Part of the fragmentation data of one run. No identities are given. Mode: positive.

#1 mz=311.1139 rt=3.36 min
- 137.0598: I = 351
- 149.0597: I = 339
- 159.0806: I = 394
- 161.0961: I = 321
- 163.0755: I = 474
- 173.0597: I = 402
- 173.0961: I = 386
- 177.0549: I = 370
- 177.0912: I = 436
- 187.0755: I = 394
- 187.1117: I = 405
- 189.0905: I = 366
- 191.0698: I = 691
- 201.0911: I = 380
- 205.0487: I = 419
- 205.0855: I = 732
- 205.1219: I = 340
- 215.0705: I = 375
- 215.1063: I = 388
- 219.0289: I = 334
- 219.0646: I = 650
- 219.1008: I = 494
- 229.1223: I = 314
- 233.0443: I = 502
- 233.0805: I = 868
- 233.1163: I = 468
- 247.0963: I = 422
- 247.1329: I = 353
- 251.0897: I = 575
- 261.0744: I = 555
- 265.1079: I = 407
- 275.1284: I = 390
- 279.0880: I = 642
- 293.1032: I = 529
- 293.1397: I = 408
- 311.1107: I = 999

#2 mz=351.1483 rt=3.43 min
- 157.1009: I = 217
- 171.1167: I = 218
- 185.0959: I = 257
- 199.1121: I = 268
- 203.0686: I = 225
- 203.1064: I = 237
- 213.0906: I = 253
- 227.1059: I = 314
- 231.0631: I = 255
- 241.1206: I = 224
- 245.0085: I = 253
- 245.0827: I = 242
- 245.1143: I = 220
- 259.0237: I = 352
- 259.0598: I = 248
- 259.0992: I = 248
- 259.1309: I = 224
- 269.1181: I = 211
- 273.0429: I = 321
- 273.0775: I = 333
- 273.1155: I = 250
- 287.0953: I = 244
- 287.1291: I = 377
- 291.0882: I = 335
- 291.1266: I = 257
- 301.1139: I = 296
- 305.1030: I = 227
- 305.1406: I = 218
- 315.1242: I = 211
- 319.0447: I = 356
- 319.0863: I = 357
- 319.1282: I = 670
- 333.0599: I = 271
- 333.0999: I = 268
- 333.1374: I = 518
- 351.1474: I = 999

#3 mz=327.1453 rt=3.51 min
- 95.0496: I = 400
- 119.0857: I = 390
- 137.0597: I = 345
- 147.0804: I = 349
- 159.0804: I = 335
- 161.0596: I = 509
- 161.0962: I = 359
- 163.0757: I = 379
- 175.0755: I = 602
- 179.0701: I = 463
- 189.0548: I = 790
- 189.0909: I = 657
- 191.0704: I = 385
- 193.0855: I = 370
- 203.0702: I = 584
- 203.1068: I = 646
- 207.0649: I = 684
- 207.1007: I = 350
- 217.0500: I = 696
- 217.0854: I = 625
- 221.0808: I = 570
- 231.1015: I = 737
- 235.0599: I = 919
- 235.0950: I = 346
- 245.1168: I = 358
- 249.0760: I = 999
- 249.1125: I = 638
- 259.0967: I = 381
- 263.0528: I = 390
- 267.0863: I = 523
- 277.0717: I = 499
- 277.1074: I = 418
- 291.1233: I = 422
- 295.0819: I = 377
- 309.1340: I = 447
- 327.1421: I = 508

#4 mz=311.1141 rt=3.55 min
- 119.0858: I = 325
- 133.1012: I = 316
- 147.0804: I = 410
- 149.0598: I = 353
- 151.0755: I = 364
- 161.0597: I = 428
- 161.0960: I = 421
- 165.0544: I = 333
- 165.0911: I = 372
- 170.0812: I = 381
- 175.0396: I = 357
- 175.0754: I = 876
- 179.0697: I = 404
- 189.0549: I = 379
- 189.0909: I = 537
- 193.0497: I = 555
- 193.0856: I = 519
- 203.0347: I = 327
- 203.0703: I = 627
- 203.1063: I = 308
- 207.0654: I = 540
- 207.1018: I = 483
- 217.0860: I = 580
- 217.1217: I = 355
- 221.0455: I = 493
- 221.0805: I = 871
- 235.0603: I = 597
- 235.0965: I = 999
- 249.1115: I = 401
- 253.0694: I = 375
- 253.1050: I = 330
- 263.0560: I = 308
- 263.0914: I = 555
- 281.0660: I = 326
- 281.1022: I = 571
- 295.1180: I = 440

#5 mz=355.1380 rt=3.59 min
- 95.0497: I = 387
- 107.0860: I = 371
- 109.0653: I = 397
- 119.0858: I = 391
- 135.0802: I = 390
- 147.0805: I = 407
- 161.0967: I = 404
- 173.0962: I = 402
- 175.0755: I = 503
- 189.0545: I = 486
- 189.0910: I = 639
- 191.0694: I = 397
- 203.0699: I = 562
- 203.1062: I = 481
- 217.0502: I = 690
- 217.0857: I = 999
- 231.0651: I = 496
- 231.1017: I = 621
- 235.0598: I = 442
- 245.0441: I = 491
- 245.0800: I = 613
- 249.0759: I = 506
- 249.1115: I = 430
- 259.0965: I = 755
- 263.0547: I = 500
- 263.0886: I = 515
- 277.0719: I = 653
- 277.1078: I = 684
- 291.1235: I = 402
- 296.0945: I = 422
- 305.0657: I = 467
- 305.1029: I = 635
- 323.0767: I = 392
- 323.1190: I = 480
- 337.1299: I = 415
- 355.1360: I = 686

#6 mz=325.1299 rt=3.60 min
- 145.0649: I = 337
- 145.1010: I = 362
- 159.0806: I = 469
- 161.0962: I = 357
- 163.0753: I = 361
- 173.0961: I = 427
- 177.0544: I = 381
- 177.0910: I = 460
- 187.0753: I = 609
- 187.1117: I = 424
- 191.0697: I = 441
- 201.0908: I = 542
- 205.0495: I = 503
- 205.0857: I = 698
- 215.0697: I = 497
- 215.1058: I = 329
- 219.0655: I = 494
- 219.1013: I = 667
- 229.0860: I = 558
- 233.0446: I = 562
- 233.0794: I = 730
- 233.1151: I = 348
- 247.0605: I = 598
- 247.0969: I = 999
- 247.1324: I = 382
- 261.1118: I = 477
- 265.0715: I = 537
- 265.1089: I = 445
- 275.0920: I = 482
- 279.1235: I = 398
- 289.1076: I = 324
- 293.0664: I = 369
- 293.1061: I = 607
- 307.1194: I = 487
- 307.1550: I = 370
- 325.1269: I = 956

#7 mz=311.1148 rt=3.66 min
- 119.0856: I = 293
- 135.0805: I = 314
- 145.0648: I = 288
- 145.1013: I = 334
- 147.0805: I = 298
- 149.0597: I = 353
- 159.0806: I = 365
- 163.0753: I = 448
- 173.0597: I = 400
- 173.0959: I = 454
- 177.0546: I = 390
- 177.0912: I = 380
- 187.0755: I = 325
- 187.1118: I = 450
- 191.0701: I = 738
- 191.1062: I = 396
- 201.0547: I = 399
- 201.0910: I = 357
- 205.0857: I = 557
- 205.1222: I = 331
- 215.1063: I = 455
- 219.0288: I = 349
- 219.0648: I = 799
- 219.1001: I = 398
- 233.0812: I = 999
- 233.1177: I = 923
- 247.0597: I = 379
- 247.1321: I = 414
- 251.0898: I = 550
- 261.0764: I = 403
- 261.1125: I = 397
- 275.1281: I = 422
- 279.0873: I = 557
- 293.1024: I = 302
- 293.1386: I = 531
- 311.1117: I = 590

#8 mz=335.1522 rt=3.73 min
- 105.0702: I = 172
- 109.0650: I = 188
- 119.0860: I = 184
- 137.0598: I = 251
- 159.0806: I = 180
- 173.0964: I = 216
- 187.0749: I = 196
- 187.1116: I = 195
- 201.0907: I = 223
- 201.1272: I = 178
- 215.0699: I = 259
- 215.1060: I = 279
- 229.0851: I = 256
- 229.1217: I = 320
- 243.0292: I = 293
- 243.0645: I = 331
- 243.1003: I = 206
- 257.0434: I = 263
- 257.0797: I = 240
- 257.1163: I = 258
- 258.1114: I = 484
- 271.1337: I = 194
- 275.0551: I = 349
- 275.0944: I = 261
- 275.1305: I = 281
- 285.0394: I = 182
- 286.1066: I = 498
- 289.1445: I = 242
- 299.1283: I = 221
- 303.0505: I = 291
- 303.0910: I = 245
- 303.1320: I = 360
- 317.1039: I = 220
- 317.1412: I = 383
- 318.1337: I = 516
- 335.1502: I = 999

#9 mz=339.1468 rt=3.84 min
- 145.1009: I = 250
- 159.0804: I = 362
- 163.0755: I = 277
- 173.0961: I = 457
- 175.0753: I = 295
- 177.0908: I = 259
- 187.0753: I = 392
- 187.1116: I = 288
- 191.0701: I = 308
- 191.1066: I = 264
- 201.0544: I = 266
- 201.0908: I = 492
- 205.0856: I = 322
- 215.0705: I = 280
- 215.1064: I = 387
- 219.0653: I = 507
- 219.1008: I = 395
- 229.0503: I = 303
- 229.0861: I = 414
- 233.0805: I = 412
- 233.1165: I = 342
- 243.1015: I = 372
- 243.1381: I = 254
- 247.0597: I = 493
- 247.0964: I = 485
- 261.0763: I = 379
- 261.1127: I = 653
- 275.1283: I = 300
- 279.0874: I = 432
- 279.1236: I = 381
- 289.1078: I = 306
- 303.1597: I = 243
- 307.0814: I = 324
- 307.1185: I = 387
- 321.1332: I = 347
- 339.1441: I = 999

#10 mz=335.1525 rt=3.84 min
- 105.0702: I = 190
- 147.0805: I = 191
- 157.1009: I = 204
- 159.0806: I = 248
- 171.1168: I = 185
- 173.0959: I = 275
- 175.0752: I = 194
- 185.0960: I = 186
- 187.0751: I = 220
- 187.1114: I = 228
- 201.0910: I = 281
- 211.1123: I = 195
- 215.0697: I = 316
- 215.1054: I = 307
- 229.0495: I = 182
- 229.0844: I = 258
- 229.1213: I = 279
- 243.0650: I = 297
- 243.1010: I = 193
- 243.1373: I = 196
- 257.0443: I = 232
- 257.0793: I = 279
- 257.1209: I = 349
- 271.1336: I = 283
- 275.0555: I = 262
- 275.0934: I = 314
- 275.1296: I = 277
- 285.1166: I = 179
- 289.1445: I = 294
- 303.0502: I = 217
- 303.0888: I = 319
- 303.1305: I = 353
- 317.1043: I = 206
- 317.1395: I = 405
- 317.1756: I = 225
- 335.1495: I = 999

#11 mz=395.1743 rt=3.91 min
- 107.0858: I = 320
- 109.0651: I = 367
- 119.0859: I = 337
- 121.0651: I = 319
- 147.0807: I = 349
- 151.0751: I = 349
- 157.1006: I = 342
- 159.0802: I = 316
- 164.0705: I = 557
- 173.0959: I = 379
- 201.0906: I = 331
- 215.0709: I = 346
- 215.1068: I = 428
- 229.0854: I = 412
- 229.1216: I = 421
- 231.1011: I = 325
- 243.0648: I = 418
- 243.1006: I = 335
- 257.0791: I = 428
- 257.1164: I = 558
- 271.1335: I = 390
- 285.0760: I = 424
- 285.1123: I = 478
- 289.1447: I = 319
- 299.1284: I = 583
- 303.0873: I = 421
- 303.1259: I = 376
- 317.1023: I = 320
- 317.1385: I = 645
- 331.1218: I = 349
- 335.1139: I = 343
- 345.1349: I = 342
- 363.1064: I = 397
- 363.1486: I = 503
- 377.1603: I = 598
- 395.1703: I = 999

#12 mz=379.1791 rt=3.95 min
- 135.0802: I = 313
- 157.1013: I = 388
- 161.0964: I = 308
- 171.1174: I = 333
- 173.0959: I = 353
- 175.0751: I = 313
- 185.0955: I = 344
- 189.0907: I = 325
- 199.0752: I = 309
- 199.1116: I = 332
- 213.0911: I = 387
- 213.1265: I = 297
- 227.1072: I = 315
- 241.0858: I = 437
- 241.1227: I = 400
- 245.1167: I = 302
- 255.1379: I = 417
- 259.0596: I = 327
- 259.0977: I = 328
- 259.1337: I = 328
- 269.1173: I = 334
- 273.1130: I = 343
- 283.0975: I = 310
- 283.1330: I = 426
- 287.0555: I = 463
- 287.0937: I = 380
- 287.1257: I = 335
- 301.0708: I = 487
- 301.1074: I = 539
- 301.1438: I = 423
- 315.1599: I = 340
- 329.1378: I = 328
- 333.1699: I = 297
- 347.1167: I = 515
- 361.1650: I = 587
- 379.1753: I = 999

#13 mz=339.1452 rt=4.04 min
- 119.0857: I = 366
- 135.0806: I = 400
- 159.0806: I = 582
- 163.0751: I = 381
- 173.0961: I = 647
- 177.0915: I = 374
- 187.0755: I = 604
- 187.1120: I = 464
- 191.0699: I = 447
- 191.1063: I = 444
- 201.0912: I = 759
- 205.0858: I = 488
- 215.0704: I = 381
- 215.1067: I = 592
- 219.0649: I = 765
- 219.1007: I = 680
- 229.0862: I = 765
- 229.1214: I = 389
- 233.0799: I = 489
- 233.1168: I = 589
- 243.1017: I = 411
- 243.1375: I = 366
- 247.0607: I = 881
- 247.0971: I = 825
- 247.1327: I = 368
- 261.0768: I = 403
- 261.1126: I = 960
- 275.0918: I = 390
- 279.0880: I = 598
- 279.1237: I = 518
- 289.1073: I = 614
- 307.0823: I = 537
- 307.1184: I = 618
- 321.1331: I = 434
- 321.1707: I = 397
- 339.1423: I = 999

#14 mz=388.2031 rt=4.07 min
- 91.0549: I = 412
- 167.0704: I = 345
- 173.0958: I = 334
- 191.0701: I = 338
- 205.0865: I = 367
- 215.1068: I = 494
- 219.0656: I = 602
- 219.1016: I = 443
- 233.0807: I = 733
- 233.1169: I = 467
- 243.1020: I = 424
- 247.0603: I = 542
- 247.0968: I = 403
- 247.1325: I = 372
- 251.0913: I = 378
- 261.0761: I = 680
- 261.1124: I = 744
- 265.1076: I = 360
- 275.1282: I = 626
- 279.0868: I = 844
- 279.1230: I = 426
- 289.0708: I = 331
- 289.1074: I = 485
- 293.1024: I = 788
- 293.1386: I = 788
- 303.1232: I = 522
- 307.0815: I = 640
- 307.1179: I = 399
- 307.1544: I = 335
- 311.1130: I = 533
- 321.0971: I = 613
- 321.1337: I = 999
- 335.1489: I = 386
- 339.1073: I = 750
- 339.1447: I = 565
- 353.1599: I = 649

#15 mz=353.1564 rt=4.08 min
- 145.1014: I = 526
- 147.0805: I = 455
- 159.0806: I = 571
- 173.0959: I = 755
- 175.0753: I = 443
- 177.0912: I = 412
- 187.0755: I = 488
- 187.1117: I = 481
- 201.0545: I = 411
- 201.0910: I = 653
- 205.0854: I = 446
- 215.0709: I = 594
- 215.1067: I = 950
- 219.1008: I = 542
- 229.0857: I = 468
- 229.1221: I = 551
- 233.0805: I = 882
- 233.1166: I = 596
- 243.0652: I = 422
- 243.1016: I = 780
- 247.0958: I = 629
- 247.1325: I = 594
- 257.1172: I = 654
- 261.0398: I = 563
- 261.0766: I = 821
- 261.1128: I = 746
- 275.0555: I = 558
- 275.0919: I = 655
- 275.1283: I = 999
- 293.1025: I = 591
- 293.1393: I = 472
- 303.1237: I = 634
- 321.0972: I = 672
- 321.1339: I = 599
- 335.1493: I = 680
- 353.1587: I = 984

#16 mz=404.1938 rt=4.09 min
- 115.0392: I = 456
- 149.0597: I = 362
- 203.0699: I = 431
- 203.1062: I = 375
- 207.0648: I = 383
- 217.0859: I = 660
- 221.0807: I = 479
- 231.1020: I = 596
- 235.0602: I = 523
- 235.0965: I = 464
- 245.0446: I = 386
- 245.0809: I = 604
- 249.0758: I = 619
- 249.1117: I = 550
- 259.0967: I = 668
- 263.0555: I = 423
- 263.0916: I = 536
- 277.0715: I = 769
- 277.1073: I = 999
- 291.0870: I = 374
- 291.1230: I = 536
- 295.0817: I = 568
- 295.1182: I = 506
- 305.0660: I = 379
- 305.1026: I = 744
- 309.0976: I = 569
- 309.1338: I = 625
- 319.1180: I = 359
- 323.0764: I = 395
- 323.1132: I = 607
- 327.1076: I = 375
- 337.0909: I = 457
- 337.1289: I = 954
- 355.1019: I = 622
- 355.1395: I = 638
- 369.1576: I = 389

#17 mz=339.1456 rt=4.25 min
- 119.0857: I = 425
- 131.0858: I = 371
- 159.0806: I = 701
- 161.0959: I = 391
- 173.0962: I = 638
- 175.0754: I = 354
- 177.0910: I = 404
- 187.0755: I = 703
- 187.1118: I = 514
- 191.1068: I = 369
- 201.0912: I = 749
- 201.1274: I = 452
- 205.0860: I = 597
- 215.0703: I = 520
- 215.1063: I = 426
- 219.0654: I = 680
- 219.1014: I = 868
- 229.0859: I = 705
- 229.1216: I = 514
- 233.0804: I = 492
- 233.1163: I = 481
- 243.1376: I = 392
- 247.0604: I = 694
- 247.0969: I = 999
- 247.1323: I = 407
- 261.1126: I = 861
- 261.1487: I = 426
- 275.0921: I = 480
- 279.0868: I = 389
- 279.1233: I = 467
- 289.1075: I = 528
- 289.1438: I = 368
- 307.1182: I = 675
- 307.1548: I = 473
- 321.1697: I = 453
- 339.1423: I = 735

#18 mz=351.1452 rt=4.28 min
- 119.0858: I = 346
- 157.1012: I = 300
- 171.1169: I = 342
- 185.0962: I = 345
- 189.0906: I = 312
- 199.0756: I = 316
- 199.1115: I = 357
- 203.1065: I = 376
- 213.0912: I = 437
- 213.1273: I = 388
- 217.0863: I = 321
- 217.1219: I = 347
- 227.1069: I = 339
- 231.0654: I = 470
- 231.1016: I = 519
- 231.1369: I = 359
- 241.0863: I = 387
- 241.1223: I = 330
- 245.0809: I = 312
- 245.1177: I = 399
- 255.1380: I = 378
- 259.0607: I = 538
- 259.0969: I = 639
- 259.1331: I = 377
- 273.1125: I = 476
- 273.1487: I = 586
- 287.1646: I = 350
- 291.1232: I = 451
- 301.1075: I = 356
- 301.1439: I = 313
- 305.1751: I = 319
- 319.0811: I = 349
- 319.1184: I = 486
- 319.1547: I = 364
- 333.1699: I = 460
- 351.1422: I = 999

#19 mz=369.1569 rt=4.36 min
- 107.0859: I = 393
- 119.0859: I = 478
- 135.0804: I = 403
- 157.1012: I = 509
- 159.0806: I = 439
- 161.0959: I = 392
- 171.1170: I = 390
- 173.0960: I = 431
- 175.0756: I = 541
- 189.0550: I = 451
- 189.0911: I = 705
- 199.0758: I = 440
- 203.0703: I = 525
- 203.1066: I = 492
- 213.0917: I = 387
- 213.1279: I = 393
- 217.0862: I = 666
- 217.1219: I = 461
- 231.0667: I = 416
- 231.1014: I = 999
- 241.1221: I = 405
- 245.0811: I = 762
- 245.1174: I = 717
- 249.0747: I = 394
- 249.1111: I = 499
- 259.0969: I = 903
- 259.1322: I = 479
- 273.1472: I = 403
- 277.0712: I = 553
- 277.1077: I = 791
- 277.1436: I = 582
- 291.1234: I = 643
- 305.1025: I = 616
- 319.1179: I = 420
- 319.1490: I = 443
- 337.1275: I = 570

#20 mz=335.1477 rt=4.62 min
- 93.0703: I = 203
- 107.0859: I = 275
- 119.0854: I = 227
- 121.1012: I = 246
- 133.1013: I = 246
- 145.1009: I = 263
- 157.1012: I = 235
- 159.0801: I = 208
- 159.1172: I = 222
- 171.1170: I = 205
- 173.0959: I = 290
- 173.1323: I = 210
- 187.0752: I = 220
- 187.1116: I = 284
- 197.1326: I = 196
- 201.0909: I = 325
- 201.1277: I = 210
- 215.0713: I = 211
- 215.1064: I = 406
- 229.1225: I = 325
- 233.1168: I = 222
- 243.0657: I = 249
- 243.1020: I = 260
- 243.1382: I = 331
- 257.1173: I = 321
- 257.1537: I = 349
- 275.0920: I = 304
- 275.1281: I = 446
- 275.1644: I = 226
- 285.1485: I = 270
- 289.1801: I = 215
- 303.0867: I = 252
- 303.1234: I = 362
- 303.1593: I = 350
- 317.1749: I = 439
- 335.1473: I = 999

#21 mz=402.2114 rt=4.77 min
- 123.0809: I = 329
- 151.0753: I = 311
- 159.0807: I = 327
- 173.0957: I = 341
- 177.0913: I = 356
- 201.0910: I = 363
- 205.0855: I = 362
- 205.1223: I = 319
- 215.1070: I = 539
- 219.1013: I = 315
- 229.1221: I = 325
- 233.0828: I = 390
- 233.1173: I = 621
- 243.1018: I = 577
- 247.1337: I = 431
- 251.0912: I = 319
- 257.1170: I = 338
- 261.0758: I = 551
- 261.1102: I = 546
- 265.1060: I = 427
- 275.1292: I = 803
- 279.0878: I = 999
- 289.1087: I = 315
- 289.1449: I = 439
- 293.1035: I = 785
- 293.1400: I = 596
- 303.1242: I = 663
- 307.1560: I = 533
- 311.1137: I = 496
- 321.0976: I = 515
- 321.1355: I = 754
- 335.1497: I = 736
- 335.1869: I = 369
- 353.1234: I = 597
- 353.1613: I = 975
- 367.1765: I = 310

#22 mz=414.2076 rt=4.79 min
- 95.0860: I = 290
- 115.0392: I = 315
- 119.0860: I = 319
- 133.1013: I = 296
- 159.0806: I = 275
- 161.0963: I = 344
- 171.1166: I = 272
- 173.0966: I = 289
- 199.1108: I = 301
- 213.0921: I = 307
- 213.1268: I = 313
- 217.1222: I = 302
- 219.1010: I = 293
- 227.1064: I = 601
- 241.1229: I = 389
- 245.1178: I = 470
- 255.1020: I = 394
- 259.0958: I = 272
- 259.1328: I = 459
- 273.1135: I = 426
- 273.1458: I = 280
- 287.1291: I = 706
- 287.1649: I = 393
- 301.1083: I = 313
- 305.1036: I = 342
- 305.1397: I = 751
- 315.1236: I = 461
- 319.1555: I = 603
- 329.1759: I = 335
- 333.0971: I = 278
- 333.1351: I = 676
- 337.1660: I = 273
- 347.1499: I = 647
- 347.1868: I = 455
- 365.1611: I = 999
- 379.1738: I = 412

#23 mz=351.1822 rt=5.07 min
- 93.0704: I = 385
- 95.0861: I = 377
- 107.0859: I = 515
- 109.1016: I = 397
- 119.0858: I = 473
- 121.1012: I = 464
- 133.1015: I = 473
- 135.0805: I = 411
- 157.1012: I = 510
- 159.1171: I = 416
- 161.0962: I = 379
- 171.1170: I = 606
- 173.0961: I = 405
- 175.1120: I = 413
- 185.0962: I = 417
- 185.1325: I = 426
- 199.1123: I = 580
- 203.1068: I = 434
- 213.1274: I = 749
- 217.1221: I = 550
- 227.1069: I = 475
- 231.1021: I = 442
- 231.1377: I = 534
- 241.1224: I = 999
- 245.1162: I = 451
- 245.1532: I = 407
- 259.1330: I = 818
- 273.1488: I = 829
- 287.1284: I = 500
- 291.1592: I = 766
- 301.1436: I = 478
- 301.1803: I = 353
- 319.1544: I = 741
- 333.1693: I = 476
- 333.2070: I = 386
- 351.1784: I = 678

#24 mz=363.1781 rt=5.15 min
- 93.0703: I = 221
- 95.0861: I = 300
- 105.0704: I = 231
- 107.0860: I = 287
- 109.1014: I = 250
- 119.0857: I = 298
- 133.1012: I = 289
- 135.0804: I = 294
- 145.1012: I = 277
- 157.1013: I = 232
- 159.1171: I = 261
- 173.0961: I = 328
- 183.1169: I = 366
- 197.1329: I = 246
- 211.1120: I = 494
- 225.1272: I = 447
- 229.1227: I = 371
- 243.1010: I = 279
- 243.1384: I = 463
- 253.1224: I = 393
- 257.1179: I = 224
- 257.1534: I = 320
- 271.0977: I = 270
- 271.1332: I = 568
- 271.1694: I = 280
- 285.1490: I = 400
- 285.1851: I = 463
- 289.1442: I = 259
- 303.1592: I = 299
- 303.1960: I = 385
- 313.1434: I = 316
- 313.1800: I = 333
- 331.1539: I = 516
- 331.1907: I = 666
- 345.2057: I = 322
- 363.1784: I = 999

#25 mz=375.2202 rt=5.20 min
- 81.0706: I = 284
- 95.0861: I = 353
- 107.0857: I = 389
- 109.0651: I = 296
- 109.1016: I = 239
- 119.0859: I = 408
- 121.1013: I = 332
- 123.0810: I = 262
- 133.1015: I = 264
- 135.0809: I = 380
- 145.1012: I = 358
- 149.0964: I = 245
- 157.1014: I = 259
- 159.1172: I = 290
- 161.0963: I = 263
- 171.1172: I = 247
- 187.1116: I = 338
- 213.1282: I = 241
- 215.1069: I = 293
- 223.1119: I = 322
- 227.1077: I = 304
- 241.1231: I = 392
- 241.1590: I = 264
- 269.1174: I = 248
- 283.1335: I = 466
- 283.1698: I = 266
- 297.1479: I = 299
- 297.1853: I = 471
- 301.1436: I = 334
- 315.1596: I = 358
- 315.1967: I = 343
- 325.1798: I = 299
- 343.1541: I = 548
- 343.1916: I = 484
- 357.2060: I = 375
- 375.2170: I = 999

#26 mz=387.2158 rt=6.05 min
- 81.0705: I = 131
- 91.0547: I = 73
- 93.0703: I = 104
- 95.0860: I = 222
- 107.0861: I = 137
- 109.0650: I = 91
- 109.1017: I = 202
- 119.0859: I = 79
- 121.1015: I = 83
- 123.0809: I = 77
- 123.1170: I = 98
- 127.0752: I = 88
- 133.1014: I = 208
- 135.0810: I = 96
- 145.1012: I = 99
- 147.1172: I = 94
- 149.0965: I = 129
- 159.1167: I = 74
- 161.1324: I = 72
- 171.1162: I = 89
- 187.1114: I = 92
- 195.1170: I = 83
- 201.1288: I = 72
- 225.1273: I = 83
- 235.1483: I = 93
- 264.2407: I = 74
- 295.1693: I = 147
- 309.1845: I = 89
- 323.1644: I = 153
- 327.1958: I = 90
- 337.2166: I = 68
- 351.2334: I = 79
- 355.1901: I = 208
- 355.2294: I = 71
- 369.2421: I = 110
- 387.2141: I = 999

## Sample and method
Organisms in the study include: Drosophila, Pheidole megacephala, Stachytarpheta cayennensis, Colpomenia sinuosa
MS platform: Q Exactive
Preparation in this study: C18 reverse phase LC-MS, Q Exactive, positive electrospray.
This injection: method: C18 reverse phase, positive mode, Q Exactive
Study: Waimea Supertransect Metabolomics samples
